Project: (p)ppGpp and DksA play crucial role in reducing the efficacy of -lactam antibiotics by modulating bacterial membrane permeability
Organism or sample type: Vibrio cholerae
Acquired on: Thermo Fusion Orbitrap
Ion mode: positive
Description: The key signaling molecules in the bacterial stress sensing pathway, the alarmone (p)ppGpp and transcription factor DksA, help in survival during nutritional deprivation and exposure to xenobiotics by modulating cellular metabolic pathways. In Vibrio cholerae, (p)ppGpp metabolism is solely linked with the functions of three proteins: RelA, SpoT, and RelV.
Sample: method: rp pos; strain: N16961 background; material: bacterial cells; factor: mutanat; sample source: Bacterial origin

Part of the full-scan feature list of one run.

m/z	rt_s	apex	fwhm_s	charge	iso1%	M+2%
135.0233	404	1.0e4	215	-	-	-
116.1071	404	9.9e3	35	-	-	-
479.1434	404	8.0e3	140	-	-	-
284.9287	404	5.4e3	30	-	-	-
112.0839	404	5.1e3	7	-	-	-
267.2320	404	4.9e3	60	-	-	-
133.9592	404	4.6e3	20	-	-	-
223.2057	405	1.4e4	582	-	-	-
137.0595	405	6.4e3	44	-	-	-
256.0793	405	6.3e3	35	-	-	-
211.1330	405	6.0e3	35	-	-	-
158.0812	405	5.9e3	41	-	-	-
183.0628	405	5.7e3	14	-	-	-
307.1122	405	5.1e3	14	-	-	-
328.2231	407	3.8e4	7	-	-	-
143.0703	407	2.2e4	39	-	-	-
364.1866	407	2.1e4	7	-	-	-
72.0446	407	1.1e4	328	-	-	-
187.0714	407	4.9e3	37	-	-	-
122.9296	407	3.9e3	7	-	-	-
171.0993	409	1.8e4	16	-	-	-
288.1918	409	1.5e4	16	-	-	-
165.0910	409	1.3e4	12	-	-	-
165.0523	409	1.1e4	21	-	-	-
173.0802	409	6.4e3	34	-	-	-
108.0809	409	5.7e3	20	-	-	-
237.1852	409	5.2e3	25	-	-	-
159.1129	409	5.0e3	16	-	-	-
111.0554	409	4.6e3	11	-	-	-
270.2510	409	4.6e3	66	-	-	-
217.1799	411	2.9e4	330	-	-	-
394.2338	411	9.8e3	7	-	-	-
594.1583	411	5.9e3	39	-	-	-
164.9798	411	5.4e3	25	-	-	-
250.1035	411	5.0e3	25	-	-	-
125.0598	412	1.8e4	142	-	-	-
225.1823	412	1.2e4	197	-	-	-
229.1799	412	7.2e3	321	-	-	-
356.0696	412	4.6e3	16	-	-	-
175.0966	412	3.9e3	12	-	-	-
346.1974	414	4.0e4	11	-	-	-
136.1050	414	7.2e3	131	-	-	-
115.0389	414	5.8e3	50	-	-	-
125.1326	414	5.5e3	30	-	-	-
197.1173	414	5.4e3	41	-	-	-
212.0530	414	5.0e3	27	-	-	-
179.1051	414	4.6e3	39	-	-	-
445.2445	416	2.8e4	5	-	-	-
148.9757	416	2.6e4	7	-	-	-
528.3031	416	2.3e4	7	-	-	-
657.3932	416	2.2e4	5	-	-	-
531.2128	416	1.9e4	5	-	-	-
129.0543	416	6.0e3	7	-	-	-
393.2977	416	6.0e3	21	-	-	-
149.0962	416	5.8e3	78	-	-	-
117.1023	416	5.4e3	34	-	-	-
159.1380	416	4.7e3	14	-	-	-
219.0275	416	4.5e3	27	-	-	-
255.1721	418	1.0e4	195	-	-	-
173.0809	418	9.9e3	12	-	-	-
195.0628	418	9.3e3	18	-	-	-
167.0681	418	6.8e3	170	-	-	-
116.0166	418	5.5e3	83	-	-	-
311.2559	418	5.0e3	21	-	-	-
158.0125	418	4.7e3	16	-	-	-
135.0442	419	1.8e4	18	-	-	-
518.2826	419	1.4e4	9	-	-	-
273.2061	419	5.6e3	30	-	-	-
129.0660	419	4.9e3	16	-	-	-
428.3817	419	4.8e3	18	-	-	-
220.1778	419	4.6e3	14	-	-	-
165.0910	421	1.6e4	25	-	-	-
360.1953	421	1.4e4	12	-	-	-
207.0992	421	5.9e3	12	-	-	-
242.2196	421	5.5e3	23	-	-	-
175.1108	421	4.8e3	21	-	-	-
165.1638	421	4.1e3	16	-	-	-
169.0857	423	9.6e3	23	-	-	-
223.0958	423	4.8e3	30	-	-	-
216.1288	423	4.2e3	20	-	-	-
128.1152	423	4.1e3	51	-	-	-
148.9757	425	2.6e4	12	-	-	-
167.1066	425	2.0e4	20	-	-	-
394.1973	425	1.4e4	7	-	-	-
153.0910	425	1.4e4	192	-	-	-
187.0965	425	7.3e3	210	-	-	-
417.2346	425	6.9e3	12	-	-	-
502.2871	425	5.3e3	12	-	-	-
248.9674	425	5.0e3	14	-	-	-
313.2141	427	6.7e3	89	-	-	-
143.1067	428	3.8e4	523	-	-	-
340.2595	428	2.5e4	7	-	-	-
362.2415	428	2.2e4	7	-	-	-
209.1148	428	1.5e4	14	-	-	-
185.0809	428	1.5e4	48	-	-	-
117.1023	428	6.3e3	23	-	-	-
249.1851	428	5.7e3	27	-	-	-
159.1128	428	5.3e3	21	-	-	-
133.9588	428	5.0e3	12	-	-	-
318.2025	428	3.9e3	12	-	-	-
